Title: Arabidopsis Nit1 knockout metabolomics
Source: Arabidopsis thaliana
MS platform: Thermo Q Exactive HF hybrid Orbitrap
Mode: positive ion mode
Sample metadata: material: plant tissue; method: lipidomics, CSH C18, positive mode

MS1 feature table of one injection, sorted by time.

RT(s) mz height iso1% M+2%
32 195.1382 4.2e5 - -
32 265.1405 2.9e6 12 -
32 130.1591 2.8e6 - -
32 307.1877 7.6e5 - -
32 130.0653 7.6e5 - -
32 156.0843 5.2e5 - -
32 237.1486 4.8e5 - -
32 293.1960 4.4e5 - -
32 225.1962 1.7e6 - -
32 665.4056 1.1e6 42 -
32 277.1284 4.5e5 - -
32 242.0645 4.4e5 - -
33 175.1483 1.1e6 11 -
34 187.1265 4.3e6 11 -
34 193.1589 2.0e6 14 -
34 211.1695 1.9e6 15 -
34 292.1756 9.2e5 - -
34 173.1650 6.8e5 - -
34 340.2484 6.8e5 - -
34 163.0754 5.7e5 - -
34 239.1281 5.2e5 - -
34 272.2334 4.5e5 12 -
34 233.1748 4.4e5 - -
35 321.2031 2.5e6 15 -
35 272.0542 2.0e6 - -
35 170.1000 1.6e6 - -
35 281.1521 9.0e5 - -
35 335.2189 5.2e5 - -
35 256.0802 2.3e6 8 10
35 214.0993 9.5e5 - -
35 244.1911 7.1e5 - -
35 278.1356 5.8e5 - -
36 344.2435 2.4e6 20 -
36 337.1986 2.2e6 - -
36 291.1957 2.0e6 16 -
36 279.0938 1.5e6 16 -
36 272.2223 1.2e6 - -
36 237.0694 1.1e6 - -
36 349.1989 9.2e5 - -
36 327.2168 7.9e5 - -
36 309.2061 6.8e5 - -
36 372.2748 5.4e5 - -
36 181.1224 1.8e6 - -
37 192.1385 6.4e5 15 -
37 343.2958 9.1e5 - -
37 229.0686 5.4e5 - -
38 254.2115 6.2e5 20 -
38 160.0758 1.4e6 10 -
38 248.1141 5.7e5 - -
39 225.1962 3.0e6 - -
39 275.2008 2.6e6 - -
39 340.2485 2.6e6 19 -
39 368.2798 1.3e6 22 -
39 257.1902 1.2e6 20 -
39 345.2040 5.3e5 - -
39 158.1540 5.1e5 - -
39 361.1776 4.9e5 - -
40 1049.3263 4.7e6 72 -
40 1049.0756 3.6e6 125 -
40 1048.8252 1.4e6 - -
40 389.2301 1.2e6 18 -
40 412.3059 1.0e6 25 -
40 349.2375 8.3e5 25 -
40 1052.8298 8.3e5 67 -
41 141.0005 2.7e6 - -
41 367.2481 9.9e5 27 -
41 1052.5795 6.5e5 121 -
41 271.1694 1.4e6 - -
41 453.1677 1.3e6 26 -
41 437.1936 1.3e6 22 -
41 271.1443 9.1e5 - -
41 281.1386 4.9e5 - -
42 502.3166 1.1e6 - -
42 487.3744 7.5e5 - -
42 301.2852 6.0e5 - -
42 459.2494 5.5e5 - -
42 256.2273 1.5e6 18 -
43 428.3849 1.7e6 - -
43 363.2621 1.5e6 - -
44 343.2269 7.4e5 34 -
44 391.2458 4.6e5 - -
44 214.2521 1.9e6 15 -
44 360.1807 1.9e6 - -
44 337.1047 1.0e6 - -
44 351.2537 4.4e5 - -
45 149.0598 2.5e6 - -
45 315.1227 1.5e6 - -
45 509.2723 1.4e6 - -
45 504.3169 1.1e6 - -
45 372.2744 9.4e5 - -
45 412.3059 7.8e5 - -
45 367.2476 6.7e5 - -
45 277.1800 6.3e5 - -
45 389.2300 6.0e5 - -
45 319.1442 4.7e5 - -
45 384.2745 4.6e5 - -
45 297.2425 4.3e6 - -
45 599.4099 4.1e6 48 -
45 338.2690 3.2e6 18 -
45 288.2534 3.0e6 - -
45 209.1901 1.6e6 - -
45 213.1489 1.3e6 - -
45 230.2479 1.3e6 - -
45 275.2007 1.3e6 - -
45 253.2163 1.2e6 - -
45 181.1223 1.2e6 15 -
45 358.2954 1.2e6 - -
45 149.1326 1.2e6 - -
45 315.1933 1.2e6 - -
45 316.2848 1.1e6 - -
45 330.2639 1.0e6 - -
45 357.1472 8.2e5 16 -
45 353.2687 7.9e5 - -
45 295.2270 7.0e5 - -
45 245.1174 6.3e5 - -
45 335.2195 6.3e5 - -
45 383.2580 6.2e5 - -
45 153.1274 6.1e5 - -
45 690.4344 6.0e5 30 -
45 219.1744 5.8e5 - -
45 237.1850 5.8e5 - -
45 391.2633 5.7e5 - -
45 1045.3269 5.5e5 77 -
45 373.2528 5.1e5 34 -
45 633.4155 4.7e5 45 -
45 1045.0765 4.4e5 144 -
45 615.4052 4.2e5 58 -
46 149.0235 2.7e6 - -
46 337.2352 2.2e6 - -
46 404.3373 1.4e6 - -
46 350.2544 1.1e6 - -
48 331.2171 5.8e5 22 -
49 131.1292 1.6e6 - -
50 293.2113 1.8e6 19 -
50 338.2691 5.3e5 23 -
51 332.2798 3.5e6 20 2
51 149.0235 2.6e6 - -
51 191.1795 1.4e6 14 -
52 376.3060 2.0e6 21 -
52 360.3110 1.4e6 17 -
52 337.2352 7.1e5 15 -
52 233.1121 5.4e5 13 -
53 279.1018 9.8e5 21 -
53 599.4103 1.0e6 43 10
53 391.2635 4.9e5 30 36
53 370.2017 4.2e5 29 -
53 373.2528 4.2e5 29 -
54 255.1781 4.6e5 - -
54 244.2274 1.5e6 15 -
54 163.1330 1.3e6 - -
55 518.3247 1.3e6 29 4
55 277.2164 5.9e5 21 -
56 131.1293 1.2e6 - -
56 149.0235 3.0e6 - -
57 316.2849 8.1e5 17 -
57 329.1539 4.2e5 30 -
57 327.2322 8.9e5 27 -
58 466.2132 6.4e5 30 -
58 316.2274 5.1e5 22 -
59 338.2688 5.6e5 19 -
59 304.3002 4.8e5 24 -
60 293.2114 9.5e5 18 9
60 294.2066 5.6e5 15 -
60 146.0635 5.1e5 - -
61 268.2637 3.6e6 18 2
61 267.1858 2.8e6 10 -
61 452.3221 2.5e6 24 5
61 371.1630 8.8e5 19 -
62 422.3744 9.9e5 22 -
62 177.0912 6.0e5 - -
63 367.2457 6.5e5 18 -
63 267.1728 6.1e5 15 -
63 163.0755 4.5e5 - -
63 520.3403 3.3e6 26 5
64 537.3039 4.2e5 30 -
65 383.2583 1.3e6 33 3
65 478.2932 8.7e5 26 3
65 271.2271 4.2e5 18 -
66 599.4100 2.0e6 47 12
66 131.1292 7.8e5 - -
67 335.1255 3.8e6 20 2
67 351.0996 9.0e5 23 -
67 279.2320 7.6e5 22 -
68 318.3005 1.4e6 18 -
68 163.1330 1.4e6 - -
69 537.3039 7.9e5 31 -
69 520.3402 3.8e6 28 6
69 268.1940 2.2e6 - -
69 797.4454 9.3e5 48 13
69 184.0997 9.2e5 14 -
69 312.2534 7.6e5 17 -
69 792.4900 6.0e5 53 7
69 237.1851 4.8e5 8 -
69 295.2271 4.0e6 20 2
69 340.2848 2.7e6 21 -
69 317.2090 1.6e6 20 -
69 466.2933 1.0e6 19 -
69 146.0635 4.7e5 - -
70 478.2933 5.1e5 28 -
70 214.0741 4.7e5 - -
71 385.1785 4.4e5 21 -
72 357.3003 5.4e5 17 -
72 214.1055 4.5e5 - -
72 444.3086 8.7e5 25 -
72 486.3558 6.5e5 - -
72 421.2329 4.9e5 - -
73 409.2740 2.7e6 31 5
73 317.1151 1.6e6 20 5
73 579.2934 1.4e6 30 -
73 366.2640 1.3e6 30 -
73 397.2931 8.2e5 - -
74 674.4402 2.4e6 43 9
74 308.2797 1.9e6 17 -
74 163.1330 1.5e6 - -
74 291.2532 9.8e5 17 -
74 269.2089 7.4e5 15 -
74 292.2848 1.5e6 19 -
74 383.2583 5.2e5 36 -
75 488.2752 2.7e6 24 4
75 355.2846 1.9e6 25 -
75 510.2571 1.1e6 23 -
75 418.3530 3.2e6 25 -
75 390.3217 2.1e6 24 4
75 373.2951 1.6e6 24 -
76 411.2510 5.2e5 30 -
77 471.3797 1.2e6 32 -
78 372.3474 5.0e5 29 -
79 502.3167 1.3e6 35 7
79 530.3483 7.8e5 36 11
79 485.2900 7.3e5 25 -
80 1045.3276 4.3e6 17 -
80 1045.0771 3.0e6 139 -
80 1045.8287 2.4e6 5 -
80 1044.8264 1.5e6 - -
80 690.4349 5.7e5 41 -
80 260.2376 4.7e5 29 -
80 146.0635 5.1e5 - -
82 149.0235 3.6e6 - -
82 471.3797 1.0e6 27 -
82 1048.8312 9.6e5 69 -
82 272.2586 9.1e5 19 -
82 1048.5810 7.3e5 110 -
82 163.1330 1.3e6 - -
82 518.3223 5.5e5 29 -
83 141.0005 3.2e6 - -
83 214.0802 1.1e6 - -
83 149.0235 3.4e6 - -
84 672.4239 4.8e5 39 -
84 409.2740 1.4e6 32 -
84 522.3560 5.4e5 33 -
84 302.3055 4.4e5 21 -
85 390.3218 1.4e6 23 -
85 373.2951 5.9e5 21 -
85 355.2846 5.5e5 27 -
85 395.2771 3.7e6 24 4
85 418.3530 1.3e6 30 -
85 454.2933 8.2e5 25 -
85 784.4768 5.1e5 42 -
86 291.2321 1.2e6 21 -
87 297.2428 4.6e5 25 -
88 332.3315 7.3e5 21 -
89 615.2458 7.1e5 44 20
89 367.2634 4.0e6 29 5
89 349.2529 1.1e6 - -
90 300.2899 5.3e5 20 -
91 149.0235 4.4e6 - -
91 228.2324 1.4e6 18 -
91 375.3220 8.2e5 18 -
91 619.4351 8.2e5 40 9
91 352.2460 4.5e5 27 -
91 522.3560 9.1e5 30 8
91 261.2426 6.1e5 20 -
91 403.2329 5.2e5 25 -
91 618.4278 4.7e5 - -
92 305.2477 9.0e5 24 -
93 293.2476 1.1e6 22 -
93 1041.3284 5.2e5 69 -
93 634.4528 4.8e5 40 -
94 676.4558 4.1e6 40 6
94 510.3559 3.2e6 27 5
94 590.4269 6.4e5 34 6
94 698.4378 4.7e5 38 -
95 583.4152 2.3e6 43 10
95 546.4007 8.1e5 36 -
95 370.2955 1.1e6 26 -
95 414.3217 9.5e5 25 -
95 502.3740 9.4e5 33 -
95 458.3480 9.3e5 33 5
95 326.2693 6.8e5 22 -
96 375.2509 8.9e5 21 -
96 242.2845 8.8e5 18 -
96 784.4768 6.6e5 42 14
97 299.2583 6.3e5 25 -
97 284.3314 7.6e5 18 -
97 330.2431 4.4e5 23 -
98 702.4715 2.2e6 40 11
98 375.3220 1.0e6 19 -
98 671.2725 7.2e5 53 23
98 634.4084 6.0e5 43 -
99 654.4351 4.7e5 36 -
99 427.2669 1.7e6 26 5
99 422.3115 1.1e6 27 -
99 256.2999 5.0e5 19 -
99 450.3428 4.9e5 28 -
99 314.2693 4.6e5 19 -
100 393.2791 4.0e6 31 5
100 375.2684 2.3e6 28 4
100 532.4000 4.4e5 45 -
100 163.1330 1.4e6 - -
100 259.1476 5.0e5 - -
101 375.2510 4.3e6 22 3
101 370.2955 1.1e6 24 -
101 353.2688 6.5e5 24 -
101 391.2249 4.2e5 23 -
102 692.4507 1.7e6 36 11
102 682.4069 4.4e5 50 -
102 149.0235 4.3e6 - -
102 660.4245 2.4e6 33 8
103 127.5864 7.3e5 - -
103 590.2968 6.5e5 30 29
103 600.3262 5.6e5 32 -
103 127.5894 4.9e5 - -
103 548.3119 4.9e5 32 -
104 530.3486 6.7e5 38 -
104 485.2902 5.2e5 30 -
105 174.1279 3.7e6 14 -
106 718.4664 5.2e5 43 -
107 146.0636 4.5e5 - -
107 674.4404 7.8e5 38 12
108 149.0235 3.9e6 - -
108 786.4927 7.5e5 48 12
108 163.1330 1.4e6 - -
108 422.3116 8.2e5 24 -
110 376.2486 3.1e6 21 -
110 353.1727 2.1e6 23 -
110 249.1124 4.8e5 - -
110 251.0470 2.6e6 12 -
110 408.2302 9.8e5 34 -
110 363.1723 7.0e5 23 -
112 812.5086 5.8e5 59 15
112 375.2686 5.5e5 31 -
112 468.3898 4.6e5 32 -
113 424.3637 7.6e5 30 -
113 380.3373 1.3e6 23 -
113 337.2012 1.2e6 18 -
113 275.2584 8.8e5 20 -
113 319.2845 7.0e5 23 -
113 292.2848 6.4e5 21 -
113 553.3282 4.6e5 45 -
114 523.2463 2.3e6 30 7
114 336.3112 1.4e6 23 -
114 529.3279 1.2e6 - -
114 572.3955 9.3e5 53 16
114 666.4351 7.5e5 33 -
114 125.5766 4.5e5 - -
114 435.2897 7.1e5 32 -
117 579.3666 1.7e6 38 7
117 574.4112 1.3e6 39 6
117 602.4438 8.3e5 57 -
117 770.4614 6.7e5 57 12
117 479.3519 4.8e5 42 -
118 325.2741 1.2e6 23 -
118 820.4749 6.9e5 54 14
118 370.3322 5.1e5 29 -
118 307.2636 4.2e5 25 -
119 508.2757 6.2e5 20 -
120 285.2217 1.1e6 22 -
120 786.4927 9.1e5 53 12
121 303.2322 7.7e5 28 -
122 439.3577 6.4e5 32 -
122 377.2666 6.3e5 28 -
123 259.2059 3.0e6 19 -
123 756.4453 7.2e5 43 13
123 617.4208 9.4e5 47 -
123 678.4717 6.7e5 39 10
124 437.3417 5.1e5 26 -
124 726.4690 4.3e5 52 -
124 530.3483 1.7e6 40 6
124 507.2721 1.3e6 36 -
124 502.3167 9.2e5 31 -
124 485.2902 8.5e5 31 -
126 537.3556 1.3e6 39 3
126 214.1020 1.1e6 - -
126 300.2899 6.6e5 21 -
127 141.0005 3.3e6 - -
127 479.3523 1.1e6 39 -
127 255.2319 7.6e5 16 -
127 623.4078 3.8e6 42 10
127 524.3717 9.2e5 33 -
128 309.3267 4.7e5 24 -
129 282.2794 8.5e5 17 -
130 163.1330 1.5e6 - -
130 684.4220 1.4e6 39 8
130 372.3112 9.7e5 25 -
130 355.2847 4.6e5 28 -
130 706.4040 7.5e5 39 -
130 565.4046 3.0e6 42 10
130 181.1224 1.4e6 12 -
131 283.2058 4.8e5 40 -
132 507.2721 1.0e6 42 5
